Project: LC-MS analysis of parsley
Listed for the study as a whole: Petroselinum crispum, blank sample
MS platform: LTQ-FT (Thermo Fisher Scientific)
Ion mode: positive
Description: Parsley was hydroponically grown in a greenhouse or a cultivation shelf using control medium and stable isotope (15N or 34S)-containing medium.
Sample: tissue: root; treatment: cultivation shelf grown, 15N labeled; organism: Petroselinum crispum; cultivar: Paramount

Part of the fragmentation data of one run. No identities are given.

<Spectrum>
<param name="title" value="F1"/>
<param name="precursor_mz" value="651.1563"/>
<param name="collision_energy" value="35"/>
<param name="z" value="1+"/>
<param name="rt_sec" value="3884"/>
<m_z>271.0958 519.2253 565.2503</m_z>
<i>999 586 60</i>
</Spectrum>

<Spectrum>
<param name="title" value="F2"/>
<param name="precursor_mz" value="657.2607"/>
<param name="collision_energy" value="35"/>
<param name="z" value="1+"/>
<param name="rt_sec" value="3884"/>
<m_z>491.2775 509.3662 526.7304 527.3931 581.4152 639.3152</m_z>
<i>60 209 238 999 258 541</i>
</Spectrum>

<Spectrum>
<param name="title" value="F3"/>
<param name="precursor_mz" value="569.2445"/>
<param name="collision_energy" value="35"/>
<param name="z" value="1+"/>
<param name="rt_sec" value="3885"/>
<m_z>259.1888 291.1717 389.2650 403.3272 421.2270 422.2250 423.3051 439.2086 440.2625 493.3031 494.3389 551.3144 552.3460 560.4938</m_z>
<i>101 50 67 53 315 244 101 999 302 203 62 506 225 44</i>
</Spectrum>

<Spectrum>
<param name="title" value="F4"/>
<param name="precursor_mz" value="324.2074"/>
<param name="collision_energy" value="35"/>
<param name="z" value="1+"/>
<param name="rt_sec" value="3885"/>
<m_z>268.1277</m_z>
<i>999</i>
</Spectrum>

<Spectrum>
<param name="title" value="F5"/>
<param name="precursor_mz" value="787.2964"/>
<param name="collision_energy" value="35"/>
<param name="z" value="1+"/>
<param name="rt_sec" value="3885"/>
<m_z>277.2550 286.9487 305.1730 363.1645 380.2886 381.1505 511.2865 581.2231 639.4598 656.5950 657.4615 711.3438 768.2559 769.4062</m_z>
<i>79 47 82 85 52 177 200 146 155 235 999 87 58 57</i>
</Spectrum>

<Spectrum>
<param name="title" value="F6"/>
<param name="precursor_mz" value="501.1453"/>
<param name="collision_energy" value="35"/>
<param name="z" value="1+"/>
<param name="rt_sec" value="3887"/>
<m_z>321.2377 325.0187 338.9396 365.4489 443.2813 454.0267 456.0400 463.3086 466.9728 473.2743 478.9842 482.9406 491.5051 492.3172</m_z>
<i>151 82 219 98 83 77 81 136 81 81 219 999 145 103</i>
</Spectrum>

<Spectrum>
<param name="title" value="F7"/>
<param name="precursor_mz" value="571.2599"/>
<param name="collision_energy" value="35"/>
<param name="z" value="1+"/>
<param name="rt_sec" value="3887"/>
<m_z>423.2789 424.2734 441.1503 442.2438 495.2972 553.3119</m_z>
<i>999 255 228 40 76 53</i>
</Spectrum>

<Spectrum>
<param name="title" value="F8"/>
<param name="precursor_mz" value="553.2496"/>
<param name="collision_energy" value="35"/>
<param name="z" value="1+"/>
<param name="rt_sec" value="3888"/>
<m_z>373.3503 405.2824 423.3832 431.2963 477.2976 534.2648 535.2943</m_z>
<i>66 59 67 40 72 105 999</i>
</Spectrum>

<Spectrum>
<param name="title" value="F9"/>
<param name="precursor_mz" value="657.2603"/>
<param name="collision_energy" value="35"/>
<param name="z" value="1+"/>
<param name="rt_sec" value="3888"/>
<m_z>509.3359 526.3957 527.4029 581.3752 638.5424 639.4467</m_z>
<i>205 64 999 178 49 384</i>
</Spectrum>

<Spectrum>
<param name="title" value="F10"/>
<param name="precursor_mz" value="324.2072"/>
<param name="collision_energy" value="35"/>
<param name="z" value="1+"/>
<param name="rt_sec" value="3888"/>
<m_z>268.1353</m_z>
<i>999</i>
</Spectrum>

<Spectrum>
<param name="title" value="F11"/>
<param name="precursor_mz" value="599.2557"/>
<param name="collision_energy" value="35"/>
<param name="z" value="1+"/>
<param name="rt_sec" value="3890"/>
<m_z>437.2509 567.2892</m_z>
<i>43 999</i>
</Spectrum>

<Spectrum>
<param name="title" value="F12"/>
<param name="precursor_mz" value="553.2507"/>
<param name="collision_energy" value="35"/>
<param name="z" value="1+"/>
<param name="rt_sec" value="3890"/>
<m_z>405.3402 423.3198 477.2599 534.5132 535.3014</m_z>
<i>50 90 69 160 999</i>
</Spectrum>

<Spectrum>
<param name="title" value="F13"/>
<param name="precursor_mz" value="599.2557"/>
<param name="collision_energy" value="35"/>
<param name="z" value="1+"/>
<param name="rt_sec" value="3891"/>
<m_z>438.2496 452.1836 470.2361 567.5778 568.3301 581.4055 582.2619</m_z>
<i>45 42 51 310 999 56 41</i>
</Spectrum>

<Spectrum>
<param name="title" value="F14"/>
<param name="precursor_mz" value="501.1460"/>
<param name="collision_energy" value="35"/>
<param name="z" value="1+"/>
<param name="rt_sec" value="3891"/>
<m_z>226.1729 383.2518 393.0168 395.1666 403.3819 406.9923 413.2408 436.9310 469.4986 479.0542 482.5679 483.3278 486.2737 491.7140</m_z>
<i>106 212 140 114 131 109 176 203 178 217 762 999 149 236</i>
</Spectrum>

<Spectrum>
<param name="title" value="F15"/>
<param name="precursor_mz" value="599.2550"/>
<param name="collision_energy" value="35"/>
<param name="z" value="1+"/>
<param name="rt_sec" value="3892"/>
<m_z>566.6741 567.2834</m_z>
<i>130 999</i>
</Spectrum>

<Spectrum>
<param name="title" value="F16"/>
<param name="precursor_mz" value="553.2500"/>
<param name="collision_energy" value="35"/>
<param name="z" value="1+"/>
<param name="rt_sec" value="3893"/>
<m_z>405.2480 423.4206 477.1660 535.2294</m_z>
<i>49 66 66 999</i>
</Spectrum>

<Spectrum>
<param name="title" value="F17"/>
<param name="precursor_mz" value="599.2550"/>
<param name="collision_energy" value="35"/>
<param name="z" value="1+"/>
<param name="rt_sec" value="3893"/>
<m_z>436.9887 438.2561 469.2264 567.2809 568.2907 581.3829</m_z>
<i>41 48 47 213 999 61</i>
</Spectrum>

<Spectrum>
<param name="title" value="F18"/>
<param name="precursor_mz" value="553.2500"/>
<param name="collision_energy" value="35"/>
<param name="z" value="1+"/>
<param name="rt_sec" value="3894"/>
<m_z>405.3063 423.3095 477.1970 535.2957 536.2650</m_z>
<i>41 69 70 999 315</i>
</Spectrum>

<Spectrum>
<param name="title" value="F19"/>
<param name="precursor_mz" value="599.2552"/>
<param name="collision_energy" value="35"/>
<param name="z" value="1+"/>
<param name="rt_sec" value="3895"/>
<m_z>567.5119 568.2354 590.9370</m_z>
<i>227 999 59</i>
</Spectrum>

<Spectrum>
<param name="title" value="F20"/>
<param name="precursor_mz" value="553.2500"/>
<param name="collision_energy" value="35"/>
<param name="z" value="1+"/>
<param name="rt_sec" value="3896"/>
<m_z>405.2661 423.3060 477.2014 535.2636 536.2830</m_z>
<i>43 68 76 999 302</i>
</Spectrum>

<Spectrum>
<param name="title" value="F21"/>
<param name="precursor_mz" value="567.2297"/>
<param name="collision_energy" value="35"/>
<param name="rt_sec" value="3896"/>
<m_z>257.2065 289.2142 419.2805 436.3320 437.2234 491.3366 548.5552 549.3243</m_z>
<i>157 66 235 102 999 148 45 154</i>
</Spectrum>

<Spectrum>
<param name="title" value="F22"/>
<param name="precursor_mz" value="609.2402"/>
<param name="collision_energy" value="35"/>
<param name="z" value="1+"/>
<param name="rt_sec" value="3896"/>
<m_z>505.3171 532.6005 533.2586 591.1811</m_z>
<i>82 84 999 86</i>
</Spectrum>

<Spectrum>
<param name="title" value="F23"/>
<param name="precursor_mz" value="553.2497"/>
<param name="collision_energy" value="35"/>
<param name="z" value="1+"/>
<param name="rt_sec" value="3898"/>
<m_z>405.3210 423.3144 477.1882 535.2975 536.2748</m_z>
<i>50 67 63 999 316</i>
</Spectrum>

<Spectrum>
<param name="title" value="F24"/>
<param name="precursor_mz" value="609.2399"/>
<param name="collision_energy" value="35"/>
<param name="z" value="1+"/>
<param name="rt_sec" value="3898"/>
<m_z>505.2746 533.1204 591.3854</m_z>
<i>59 999 76</i>
</Spectrum>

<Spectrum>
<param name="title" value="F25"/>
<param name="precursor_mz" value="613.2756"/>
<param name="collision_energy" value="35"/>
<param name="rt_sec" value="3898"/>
<m_z>395.2108 401.2498 419.1270 427.2097 482.3202 483.3447 559.3445 563.3089 577.3388 595.1843</m_z>
<i>56 122 53 44 45 65 103 49 366 999</i>
</Spectrum>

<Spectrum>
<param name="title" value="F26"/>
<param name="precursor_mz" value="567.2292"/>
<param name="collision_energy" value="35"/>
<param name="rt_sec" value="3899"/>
<m_z>257.2396 289.1328 419.2642 437.1542 491.3354 548.3477 549.3638</m_z>
<i>162 53 225 999 185 52 182</i>
</Spectrum>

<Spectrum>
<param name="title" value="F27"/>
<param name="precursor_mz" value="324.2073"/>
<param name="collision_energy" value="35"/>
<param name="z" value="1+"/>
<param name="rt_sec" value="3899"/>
<m_z>268.1434</m_z>
<i>999</i>
</Spectrum>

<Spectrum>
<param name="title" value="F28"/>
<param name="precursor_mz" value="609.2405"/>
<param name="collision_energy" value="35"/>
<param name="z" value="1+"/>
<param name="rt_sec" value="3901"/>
<m_z>505.2076 533.1260 591.3913</m_z>
<i>63 999 64</i>
</Spectrum>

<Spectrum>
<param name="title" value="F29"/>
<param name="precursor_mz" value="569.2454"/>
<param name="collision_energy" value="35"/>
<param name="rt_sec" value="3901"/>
<m_z>259.1711 291.2155 369.2101 389.3792 403.2662 405.2209 420.1649 421.2946 438.2633 439.3062 475.2850 493.3279 550.4278 551.2951</m_z>
<i>140 78 74 157 116 91 75 502 201 999 79 285 180 939</i>
</Spectrum>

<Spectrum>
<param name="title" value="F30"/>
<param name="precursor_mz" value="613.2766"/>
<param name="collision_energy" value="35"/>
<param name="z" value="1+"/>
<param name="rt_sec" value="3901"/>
<m_z>395.2338 401.2780 419.2764 465.3160 481.2266 482.2714 483.2983 549.4434 559.3270 563.3118 577.3617 595.2635</m_z>
<i>82 102 49 52 40 93 129 48 90 64 397 999</i>
</Spectrum>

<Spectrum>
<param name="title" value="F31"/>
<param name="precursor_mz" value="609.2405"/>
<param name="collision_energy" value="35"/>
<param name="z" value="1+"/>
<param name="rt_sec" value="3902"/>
<m_z>480.1960 481.2758 506.3038 533.3284 534.1953 592.2272</m_z>
<i>125 50 71 380 999 75</i>
</Spectrum>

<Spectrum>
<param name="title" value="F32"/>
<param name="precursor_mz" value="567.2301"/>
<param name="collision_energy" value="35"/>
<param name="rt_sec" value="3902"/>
<m_z>257.2187 271.0913 272.1216 289.1570 419.3437 436.3340 437.1989 491.2087 548.2603 549.3287</m_z>
<i>136 55 57 87 221 147 999 223 61 242</i>
</Spectrum>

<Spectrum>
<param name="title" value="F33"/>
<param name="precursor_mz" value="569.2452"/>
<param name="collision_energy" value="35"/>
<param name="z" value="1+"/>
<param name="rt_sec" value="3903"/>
<m_z>259.2590 275.1396 291.1763 369.3110 389.3458 403.2221 421.3088 438.2540 439.3094 465.2588 492.2493 493.2668 550.4963 551.3205</m_z>
<i>129 74 130 80 147 122 554 193 999 64 72 305 173 817</i>
</Spectrum>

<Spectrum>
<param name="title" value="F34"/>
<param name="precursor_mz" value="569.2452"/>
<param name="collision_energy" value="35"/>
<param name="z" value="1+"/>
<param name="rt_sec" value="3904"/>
<m_z>423.2817 440.2914 441.2262 494.2979 495.3843 552.2774 553.4030</m_z>
<i>999 151 211 50 113 126 95</i>
</Spectrum>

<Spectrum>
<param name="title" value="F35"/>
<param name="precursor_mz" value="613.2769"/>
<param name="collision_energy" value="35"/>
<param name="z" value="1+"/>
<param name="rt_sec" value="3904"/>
<m_z>395.1155 401.1713 419.2978 427.1616 465.3104 481.4939 482.2612 483.3812 536.3781 549.2429 559.3461 563.4247 577.3958 595.2050</m_z>
<i>98 119 46 42 80 74 228 163 54 67 70 49 381 999</i>
</Spectrum>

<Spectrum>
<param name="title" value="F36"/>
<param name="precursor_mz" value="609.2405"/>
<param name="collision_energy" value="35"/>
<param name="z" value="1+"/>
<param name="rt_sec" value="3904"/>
<m_z>463.2014 480.4219 481.2703 533.4266 534.2039 535.2148 593.3321</m_z>
<i>180 127 999 45 267 462 70</i>
</Spectrum>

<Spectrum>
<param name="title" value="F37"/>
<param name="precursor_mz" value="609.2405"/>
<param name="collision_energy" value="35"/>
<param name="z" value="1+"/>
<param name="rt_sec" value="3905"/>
<m_z>480.1923 481.3260 506.3118 533.1315 534.1279 591.3672 592.3558</m_z>
<i>116 47 82 467 999 50 68</i>
</Spectrum>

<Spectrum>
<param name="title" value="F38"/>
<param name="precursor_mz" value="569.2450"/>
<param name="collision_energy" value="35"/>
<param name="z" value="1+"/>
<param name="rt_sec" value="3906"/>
<m_z>185.0859 259.2035 291.2328 369.2187 389.1719 403.3929 420.3813 421.3506 438.3685 439.2481 465.3510 493.2620 550.4869 551.3307</m_z>
<i>70 151 184 132 188 65 70 596 150 999 116 334 178 885</i>
</Spectrum>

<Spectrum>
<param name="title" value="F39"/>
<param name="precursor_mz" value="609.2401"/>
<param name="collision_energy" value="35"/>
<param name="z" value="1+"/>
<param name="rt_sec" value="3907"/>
<m_z>480.2374 481.3022 505.1758 506.2573 533.1552 534.1550 591.3575 592.2676</m_z>
<i>139 55 55 93 674 999 81 72</i>
</Spectrum>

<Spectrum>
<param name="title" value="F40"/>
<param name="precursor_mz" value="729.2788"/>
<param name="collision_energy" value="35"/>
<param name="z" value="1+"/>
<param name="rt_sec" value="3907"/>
<m_z>277.2219 305.0760 323.1255 435.2419 452.2305 453.2672 581.3156 598.5981 599.3651 711.2232</m_z>
<i>88 71 108 46 54 205 120 234 999 61</i>
</Spectrum>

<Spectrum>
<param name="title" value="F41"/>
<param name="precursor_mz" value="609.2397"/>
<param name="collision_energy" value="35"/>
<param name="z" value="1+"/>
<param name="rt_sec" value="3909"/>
<m_z>463.1696 481.1767 533.4515 534.2297 535.2341 593.3533</m_z>
<i>152 999 52 259 421 51</i>
</Spectrum>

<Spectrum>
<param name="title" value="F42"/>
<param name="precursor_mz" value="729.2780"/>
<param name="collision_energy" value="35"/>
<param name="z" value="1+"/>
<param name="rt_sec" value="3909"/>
<m_z>277.2906 305.1102 323.1658 452.2614 453.2846 581.3692 598.6017 599.3598 711.3458</m_z>
<i>87 72 112 43 175 98 194 999 65</i>
</Spectrum>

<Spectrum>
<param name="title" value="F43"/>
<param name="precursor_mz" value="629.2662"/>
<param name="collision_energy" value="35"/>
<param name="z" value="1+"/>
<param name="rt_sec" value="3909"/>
<m_z>349.3058 377.2314 453.3279 471.2346 481.2291 499.1350 553.3535 601.3051 611.2828</m_z>
<i>88 376 177 91 999 186 221 90 105</i>
</Spectrum>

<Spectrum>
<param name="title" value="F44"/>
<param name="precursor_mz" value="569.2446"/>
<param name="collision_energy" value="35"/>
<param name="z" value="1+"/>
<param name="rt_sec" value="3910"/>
<m_z>184.9839 259.1852 291.1409 369.2094 389.2386 421.2374 422.2719 439.2540 440.3027 465.2914 493.2255 494.2995 551.2841 552.3430</m_z>
<i>116 209 211 242 242 748 187 796 201 109 300 97 999 245</i>
</Spectrum>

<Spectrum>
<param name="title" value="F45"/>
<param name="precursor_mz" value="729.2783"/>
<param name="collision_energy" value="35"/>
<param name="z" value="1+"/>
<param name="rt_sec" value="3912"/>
<m_z>277.1755 305.1386 323.1806 453.3135 581.4241 599.2282 711.3945</m_z>
<i>93 48 98 167 77 999 51</i>
</Spectrum>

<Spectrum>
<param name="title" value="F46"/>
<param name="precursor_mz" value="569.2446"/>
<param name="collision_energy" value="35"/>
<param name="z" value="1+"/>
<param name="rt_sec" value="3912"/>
<m_z>185.0565 259.1931 291.2569 369.2485 389.2458 421.2766 422.2336 439.2405 440.3641 465.2676 493.2609 494.3257 551.3536 552.3942</m_z>
<i>131 202 236 255 258 811 226 689 156 143 328 96 999 227</i>
</Spectrum>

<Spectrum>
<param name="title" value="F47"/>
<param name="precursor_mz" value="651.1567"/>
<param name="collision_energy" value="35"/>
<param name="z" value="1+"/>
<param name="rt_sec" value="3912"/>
<m_z>271.0801 433.0829 519.2184 565.0456</m_z>
<i>999 42 673 69</i>
</Spectrum>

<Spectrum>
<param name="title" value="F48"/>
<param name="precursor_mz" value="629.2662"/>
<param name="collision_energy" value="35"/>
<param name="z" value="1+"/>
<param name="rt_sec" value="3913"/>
<m_z>349.3011 377.1547 453.3516 471.3912 480.5590 481.2359 499.2520 553.4450 601.1887 611.2930</m_z>
<i>106 306 194 118 74 999 129 239 88 94</i>
</Spectrum>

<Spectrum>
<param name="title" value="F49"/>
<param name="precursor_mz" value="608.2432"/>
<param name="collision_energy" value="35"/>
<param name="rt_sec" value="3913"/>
<m_z>271.2072 272.2489 476.1541 504.3184 532.1461 533.1321 590.2487</m_z>
<i>75 73 78 114 999 371 148</i>
</Spectrum>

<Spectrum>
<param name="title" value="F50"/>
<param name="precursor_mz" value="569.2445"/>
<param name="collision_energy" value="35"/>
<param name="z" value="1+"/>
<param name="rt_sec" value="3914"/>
<m_z>185.0289 259.1875 291.2191 369.2387 389.2789 421.2062 422.2354 439.2249 440.3453 465.2344 493.2783 494.2222 551.2797 552.2767</m_z>
<i>166 221 260 280 257 893 238 710 134 139 367 101 999 255</i>
</Spectrum>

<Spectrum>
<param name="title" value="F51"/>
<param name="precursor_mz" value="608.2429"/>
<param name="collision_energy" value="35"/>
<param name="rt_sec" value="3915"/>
<m_z>271.1589 272.1889 476.2299 504.2856 505.3239 532.1486 533.1346 590.1851</m_z>
<i>90 86 76 61 45 999 403 136</i>
</Spectrum>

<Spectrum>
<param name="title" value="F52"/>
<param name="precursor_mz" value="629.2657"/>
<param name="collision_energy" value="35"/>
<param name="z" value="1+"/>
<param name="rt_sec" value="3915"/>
<m_z>349.2718 377.1725 453.3024 471.1867 480.6551 481.2663 499.1877 553.2955 569.2969 601.4100 610.4559 611.2841</m_z>
<i>96 332 196 165 146 999 176 263 60 82 44 125</i>
</Spectrum>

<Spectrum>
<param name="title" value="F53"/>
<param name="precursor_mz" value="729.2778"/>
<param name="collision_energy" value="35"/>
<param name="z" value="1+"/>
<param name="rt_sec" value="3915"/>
<m_z>277.2675 304.9966 323.1269 453.1679 581.3370 599.2971 600.3472 711.3629</m_z>
<i>75 73 136 231 81 999 311 56</i>
</Spectrum>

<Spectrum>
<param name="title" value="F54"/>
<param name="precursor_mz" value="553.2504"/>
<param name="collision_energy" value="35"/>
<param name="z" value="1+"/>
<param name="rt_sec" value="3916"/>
<m_z>190.9997 243.1741 277.1587 293.0132 373.2639 404.4679 405.3417 423.2108 477.3182 525.2333 534.2120 535.3008</m_z>
<i>135 50 455 49 303 70 558 637 154 43 129 999</i>
</Spectrum>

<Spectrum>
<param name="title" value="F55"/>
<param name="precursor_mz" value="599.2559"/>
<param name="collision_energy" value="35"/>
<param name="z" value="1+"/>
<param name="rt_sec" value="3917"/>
<m_z>341.2869 367.1684 419.2989 437.2779 491.2484 521.3605 523.3602 549.4412 567.1971 581.3504</m_z>
<i>69 40 46 195 238 60 43 111 999 83</i>
</Spectrum>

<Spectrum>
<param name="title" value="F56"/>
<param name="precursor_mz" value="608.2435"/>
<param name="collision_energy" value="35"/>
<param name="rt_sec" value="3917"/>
<m_z>271.1123 272.1741 476.2885 504.1768 532.1446 533.2339 589.9979</m_z>
<i>57 130 91 82 999 360 109</i>
</Spectrum>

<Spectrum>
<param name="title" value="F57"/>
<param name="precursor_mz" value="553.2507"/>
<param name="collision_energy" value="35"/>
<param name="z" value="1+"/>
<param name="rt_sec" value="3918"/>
<m_z>191.0333 243.2486 277.2093 373.2131 405.1541 422.4049 423.3349 431.1722 449.1210 477.3006 534.2778 535.3265 543.5637 544.3322</m_z>
<i>119 101 382 345 999 75 780 68 49 278 138 950 65 96</i>
</Spectrum>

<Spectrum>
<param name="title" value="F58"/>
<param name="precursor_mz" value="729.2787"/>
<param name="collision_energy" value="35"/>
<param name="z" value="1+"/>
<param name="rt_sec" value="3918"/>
<m_z>277.2585 305.0697 323.0825 453.1655 581.3654 599.2784 600.3232 711.3020</m_z>
<i>110 98 186 246 115 999 405 82</i>
</Spectrum>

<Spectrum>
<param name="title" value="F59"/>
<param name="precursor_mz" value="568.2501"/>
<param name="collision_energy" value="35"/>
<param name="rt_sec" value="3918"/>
<m_z>259.2222 291.2096 368.3095 387.2726 419.2592 420.3261 421.3091 437.2953 438.3589 491.2416 492.1970 493.3334 549.4883 550.3421</m_z>
<i>149 241 123 149 371 474 301 344 397 999 431 151 460 690</i>
</Spectrum>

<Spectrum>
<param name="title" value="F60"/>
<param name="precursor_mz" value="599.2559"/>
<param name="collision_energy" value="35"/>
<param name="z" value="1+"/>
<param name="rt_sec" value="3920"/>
<m_z>289.1988 341.3069 437.2559 463.2358 490.7151 491.3183 521.4191 523.1960 549.4012 566.5020 567.3471 581.2849</m_z>
<i>44 93 240 48 52 199 42 62 95 73 999 132</i>
</Spectrum>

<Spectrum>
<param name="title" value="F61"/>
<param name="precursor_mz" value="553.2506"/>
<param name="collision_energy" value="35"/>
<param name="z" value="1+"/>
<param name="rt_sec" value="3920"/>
<m_z>190.9931 243.2729 277.2104 373.2902 405.1733 423.1895 431.1071 476.6799 477.3356 478.9088 534.3840 535.4009 543.8701</m_z>
<i>102 60 252 251 999 455 108 57 191 44 158 794 80</i>
</Spectrum>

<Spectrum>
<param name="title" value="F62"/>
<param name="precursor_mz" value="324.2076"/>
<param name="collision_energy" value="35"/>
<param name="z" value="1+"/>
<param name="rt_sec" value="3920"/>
<m_z>268.1165</m_z>
<i>999</i>
</Spectrum>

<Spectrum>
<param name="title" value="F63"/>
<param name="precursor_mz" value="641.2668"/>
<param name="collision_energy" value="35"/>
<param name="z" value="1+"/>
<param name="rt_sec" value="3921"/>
<m_z>331.1536 461.2458 475.3389 479.3491 493.2614 510.5510 511.3414 565.3945 609.3776 623.3610</m_z>
<i>41 999 309 374 881 112 668 377 391 205</i>
</Spectrum>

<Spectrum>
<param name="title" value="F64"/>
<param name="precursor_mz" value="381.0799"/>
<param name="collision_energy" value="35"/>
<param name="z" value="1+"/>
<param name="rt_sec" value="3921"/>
<m_z>200.9125 207.9660 211.0861 267.1217 277.1405 283.2751 301.1890 303.3024 320.3422 335.1855 353.1156 362.3090 363.3240 374.2765</m_z>
<i>157 85 132 110 104 109 116 138 115 445 83 355 999 85</i>
</Spectrum>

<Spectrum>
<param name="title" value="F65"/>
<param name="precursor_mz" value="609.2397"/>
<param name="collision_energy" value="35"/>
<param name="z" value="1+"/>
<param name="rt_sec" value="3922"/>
<m_z>505.2141 533.1274 591.3867</m_z>
<i>89 999 60</i>
</Spectrum>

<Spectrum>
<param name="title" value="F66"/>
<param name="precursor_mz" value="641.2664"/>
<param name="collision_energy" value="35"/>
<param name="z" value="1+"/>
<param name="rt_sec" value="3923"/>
<m_z>461.2899 475.3413 479.4099 493.2385 511.3014 565.3289 609.3935 623.3386</m_z>
<i>999 368 323 717 690 402 331 201</i>
</Spectrum>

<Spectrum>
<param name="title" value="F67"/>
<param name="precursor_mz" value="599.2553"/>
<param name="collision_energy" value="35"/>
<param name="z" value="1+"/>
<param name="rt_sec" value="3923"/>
<m_z>341.3063 437.1921 451.2448 463.3212 469.1981 490.5652 491.2693 549.3040 567.2419 581.3026</m_z>
<i>69 322 52 56 59 46 175 76 999 189</i>
</Spectrum>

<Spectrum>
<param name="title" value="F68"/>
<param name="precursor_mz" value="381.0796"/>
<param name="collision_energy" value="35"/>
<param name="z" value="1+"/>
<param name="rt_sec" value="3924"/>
<m_z>201.0540 218.8964 247.1083 256.8742 281.2751 319.9126 321.3231 335.2028 336.4011 345.3321 348.9519 362.2205 363.3493</m_z>
<i>118 136 64 44 74 62 51 195 83 70 51 408 999</i>
</Spectrum>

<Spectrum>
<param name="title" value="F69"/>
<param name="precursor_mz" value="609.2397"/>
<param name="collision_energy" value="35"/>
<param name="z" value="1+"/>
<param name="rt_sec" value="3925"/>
<m_z>505.2379 533.1064 591.2518</m_z>
<i>79 999 84</i>
</Spectrum>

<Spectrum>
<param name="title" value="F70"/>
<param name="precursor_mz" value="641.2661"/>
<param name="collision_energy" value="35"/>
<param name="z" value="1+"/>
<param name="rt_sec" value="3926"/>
<m_z>331.3187 443.2618 461.2850 475.3565 479.2957 493.2371 511.2404 565.3381 609.4072 623.2713</m_z>
<i>70 44 999 340 380 896 760 453 381 222</i>
</Spectrum>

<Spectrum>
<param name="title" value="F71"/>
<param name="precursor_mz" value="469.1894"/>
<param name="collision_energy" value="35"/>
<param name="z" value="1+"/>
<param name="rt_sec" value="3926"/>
<m_z>261.2326 293.1425 383.1325 437.3167 451.3842</m_z>
<i>999 96 47 50 240</i>
</Spectrum>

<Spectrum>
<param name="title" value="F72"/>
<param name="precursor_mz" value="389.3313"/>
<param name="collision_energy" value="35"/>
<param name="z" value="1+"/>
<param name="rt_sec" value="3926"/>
<m_z>177.1385 189.0888 231.0910 287.3340 299.3244 329.2855 371.1758</m_z>
<i>116 945 50 105 42 999 114</i>
</Spectrum>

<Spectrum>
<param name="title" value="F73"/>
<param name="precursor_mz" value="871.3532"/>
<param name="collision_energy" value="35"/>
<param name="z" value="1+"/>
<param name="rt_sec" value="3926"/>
<m_z>561.4258 740.4750 741.3411 795.2933 852.9025</m_z>
<i>92 225 999 48 51</i>
</Spectrum>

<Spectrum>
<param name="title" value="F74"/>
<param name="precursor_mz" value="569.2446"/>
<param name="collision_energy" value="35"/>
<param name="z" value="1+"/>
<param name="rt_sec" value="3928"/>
<m_z>259.2607 291.2469 317.2960 369.2802 389.3485 403.2809 421.2905 439.3255 465.2956 492.2547 493.3207 524.3625 550.2254 551.2984</m_z>
<i>123 120 88 131 165 105 569 322 84 294 318 77 169 999</i>
</Spectrum>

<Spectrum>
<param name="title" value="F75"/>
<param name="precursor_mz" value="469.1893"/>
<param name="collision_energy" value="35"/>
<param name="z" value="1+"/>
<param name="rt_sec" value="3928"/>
<m_z>261.2428 293.2792 450.4418 451.3238</m_z>
<i>999 88 42 197</i>
</Spectrum>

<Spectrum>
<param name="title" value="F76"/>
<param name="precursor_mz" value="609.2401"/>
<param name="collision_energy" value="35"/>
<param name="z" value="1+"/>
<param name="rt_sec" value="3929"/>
<m_z>505.3220 533.1379 591.3650</m_z>
<i>100 999 78</i>
</Spectrum>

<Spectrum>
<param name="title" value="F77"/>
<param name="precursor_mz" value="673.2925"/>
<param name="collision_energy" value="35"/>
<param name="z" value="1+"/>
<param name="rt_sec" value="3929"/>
<m_z>297.1292 331.2300 475.3351 492.5057 493.3169 507.2478 511.3137 525.3656 543.1395 597.4341 623.3751 640.5461 641.3951 655.4241</m_z>
<i>142 94 121 107 999 150 799 509 389 508 130 207 876 174</i>
</Spectrum>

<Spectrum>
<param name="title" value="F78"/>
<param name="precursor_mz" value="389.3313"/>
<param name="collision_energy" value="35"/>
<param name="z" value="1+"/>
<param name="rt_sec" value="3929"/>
<m_z>177.1697 189.0782 231.2525 287.3358 299.3568 329.3631 371.3043</m_z>
<i>138 977 77 89 44 999 107</i>
</Spectrum>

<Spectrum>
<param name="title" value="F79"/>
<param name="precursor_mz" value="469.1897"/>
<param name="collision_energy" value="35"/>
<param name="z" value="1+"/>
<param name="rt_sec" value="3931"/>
<m_z>261.2712 293.3124 451.3181</m_z>
<i>999 69 170</i>
</Spectrum>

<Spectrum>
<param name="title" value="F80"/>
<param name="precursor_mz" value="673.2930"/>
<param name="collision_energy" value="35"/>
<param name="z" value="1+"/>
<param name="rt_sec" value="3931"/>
<m_z>331.1429 363.2103 433.4044 493.2153 507.3705 511.3065 524.6284 525.3573 543.1254 597.3848 623.4501 640.4098 641.3437 655.3139</m_z>
<i>130 113 131 999 235 747 161 644 485 421 143 185 962 201</i>
</Spectrum>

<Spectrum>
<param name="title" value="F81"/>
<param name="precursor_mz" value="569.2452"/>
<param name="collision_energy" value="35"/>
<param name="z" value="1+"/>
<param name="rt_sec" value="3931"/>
<m_z>259.1945 369.1638 389.2590 403.1890 405.2280 421.1716 439.1181 475.3978 492.2401 493.3125 524.5958 550.4282 551.3879 559.6818</m_z>
<i>113 114 180 124 126 580 334 73 352 300 98 239 999 103</i>
</Spectrum>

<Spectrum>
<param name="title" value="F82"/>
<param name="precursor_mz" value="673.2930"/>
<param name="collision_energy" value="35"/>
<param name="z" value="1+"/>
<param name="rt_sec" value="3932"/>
<m_z>494.2269 495.3033 512.4957 513.3856 526.2352 527.1716 543.9847 545.1351 567.4316 598.8250 599.5836 625.2326 642.3644 643.3402</m_z>
<i>93 215 116 592 67 63 42 57 48 88 61 107 210 999</i>
</Spectrum>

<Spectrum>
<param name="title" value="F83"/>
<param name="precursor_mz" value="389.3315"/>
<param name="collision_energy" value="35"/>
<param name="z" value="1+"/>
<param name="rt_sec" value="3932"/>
<m_z>177.1071 189.0333 231.1917 287.3453 329.2951 371.2697</m_z>
<i>115 999 60 97 931 227</i>
</Spectrum>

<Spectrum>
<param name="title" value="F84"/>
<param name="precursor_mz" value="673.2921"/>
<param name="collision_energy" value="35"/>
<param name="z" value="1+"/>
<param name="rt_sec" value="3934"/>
<m_z>297.0968 433.3699 492.7587 493.3981 507.4116 511.3323 524.5602 525.2623 543.1864 597.2913 623.3118 640.5520 641.3705 655.2653</m_z>
<i>152 127 280 911 200 805 123 651 548 518 131 229 999 199</i>
</Spectrum>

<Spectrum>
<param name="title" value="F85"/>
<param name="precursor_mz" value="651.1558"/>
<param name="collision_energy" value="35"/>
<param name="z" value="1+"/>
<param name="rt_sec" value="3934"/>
<m_z>271.1046 433.2115 519.2504 565.1583</m_z>
<i>999 58 661 67</i>
</Spectrum>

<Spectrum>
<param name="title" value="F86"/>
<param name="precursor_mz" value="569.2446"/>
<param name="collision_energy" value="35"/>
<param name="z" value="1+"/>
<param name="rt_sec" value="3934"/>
<m_z>275.1561 317.2919 369.1871 389.1819 403.3773 421.2919 439.2490 475.3586 492.1757 493.3632 524.3978 550.4675 551.3199 560.0123</m_z>
<i>84 84 83 145 166 353 258 122 324 213 99 226 999 81</i>
</Spectrum>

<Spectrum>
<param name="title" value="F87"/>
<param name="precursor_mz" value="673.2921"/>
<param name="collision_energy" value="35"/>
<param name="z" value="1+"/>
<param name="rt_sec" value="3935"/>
<m_z>493.4303 494.2859 495.2209 512.1926 513.3384 526.2321 527.3168 544.2727 545.2415 598.4242 599.4910 625.3839 642.4727 643.2755</m_z>
<i>100 168 283 290 740 210 75 175 82 127 116 105 438 999</i>
</Spectrum>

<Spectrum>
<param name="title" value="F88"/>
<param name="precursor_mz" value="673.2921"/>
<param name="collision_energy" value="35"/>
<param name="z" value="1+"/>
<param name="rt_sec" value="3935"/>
<m_z>493.2328 494.2634 507.2999 511.1987 512.3106 525.2662 526.2946 543.1494 544.2362 597.3099 598.4460 641.2452 642.2435 655.3201</m_z>
<i>999 557 204 832 412 785 304 660 228 330 246 951 679 178</i>
</Spectrum>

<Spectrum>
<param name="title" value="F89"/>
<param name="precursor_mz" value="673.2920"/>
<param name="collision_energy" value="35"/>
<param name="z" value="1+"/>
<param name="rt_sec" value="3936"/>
<m_z>493.2656 494.2437 507.3765 511.2019 512.2706 525.2200 526.2202 543.2146 544.1722 597.3269 598.3830 641.2620 642.2975 655.3516</m_z>
<i>849 413 186 804 416 664 310 619 226 364 225 999 629 198</i>
</Spectrum>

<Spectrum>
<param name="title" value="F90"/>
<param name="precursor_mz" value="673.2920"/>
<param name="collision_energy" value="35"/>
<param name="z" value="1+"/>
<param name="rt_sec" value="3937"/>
<m_z>493.1926 494.2650 495.2911 511.3732 512.2587 513.2389 526.2651 527.3209 544.1802 545.2388 598.4459 599.4504 642.2354 643.2675</m_z>
<i>116 388 261 111 272 652 261 123 242 116 175 139 549 999</i>
</Spectrum>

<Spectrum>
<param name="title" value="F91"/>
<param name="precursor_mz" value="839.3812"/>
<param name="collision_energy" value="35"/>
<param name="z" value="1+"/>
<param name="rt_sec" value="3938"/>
<m_z>279.0973 333.1426 561.3477 691.4920 708.4760 709.4338 821.4373</m_z>
<i>49 120 111 59 194 999 42</i>
</Spectrum>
